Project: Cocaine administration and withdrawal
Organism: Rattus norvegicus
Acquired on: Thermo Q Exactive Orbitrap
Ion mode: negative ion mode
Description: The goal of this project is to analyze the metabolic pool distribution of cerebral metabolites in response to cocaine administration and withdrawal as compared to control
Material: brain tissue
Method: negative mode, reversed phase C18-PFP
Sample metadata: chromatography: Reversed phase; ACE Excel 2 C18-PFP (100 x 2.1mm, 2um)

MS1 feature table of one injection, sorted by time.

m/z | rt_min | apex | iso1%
962.2 | 1.83 | 5.9e3 | -
341.1 | 1.84 | 3.2e4 | 18
759.1 | 1.84 | 3.0e4 | 27
436.2 | 1.84 | 1.9e4 | 27
270.1 | 1.84 | 1.3e4 | 18
386.2 | 1.84 | 9.1e3 | -
286.0 | 1.85 | 8.8e3 | -
304.2 | 1.85 | 6.2e3 | -
272.0 | 1.86 | 3.4e4 | 14
352.1 | 1.86 | 3.2e4 | 25
319.1 | 1.86 | 5.9e3 | -
381.3 | 1.86 | 6.2e3 | -
356.1 | 1.87 | 2.8e4 | 21
241.0 | 1.87 | 2.1e4 | 26
125.0 | 1.87 | 8.2e3 | -
488.2 | 1.88 | 9.3e3 | -
650.2 | 1.88 | 7.0e3 | -
530.2 | 1.88 | 6.8e3 | -
349.2 | 1.88 | 6.4e3 | -
274.1 | 1.89 | 2.2e4 | -
414.2 | 1.89 | 1.9e4 | 39
331.2 | 1.89 | 1.4e4 | -
529.2 | 1.89 | 9.2e3 | -
332.2 | 1.89 | 9.0e3 | -
296.2 | 1.89 | 8.7e3 | -
239.1 | 1.89 | 7.9e3 | -
337.1 | 1.89 | 6.5e3 | -
715.4 | 1.89 | 3.0e4 | 39
215.1 | 1.89 | 2.8e4 | -
344.3 | 1.89 | 2.3e4 | -
540.4 | 1.89 | 1.8e4 | 36
358.2 | 1.89 | 1.5e4 | -
231.2 | 1.89 | 1.4e4 | 26
714.4 | 1.89 | 1.3e4 | -
367.3 | 1.89 | 1.3e4 | -
596.3 | 1.89 | 1.2e4 | 41
551.2 | 1.89 | 1.2e4 | 56
385.2 | 1.89 | 1.2e4 | -
315.2 | 1.89 | 9.8e3 | -
154.1 | 1.89 | 9.4e3 | -
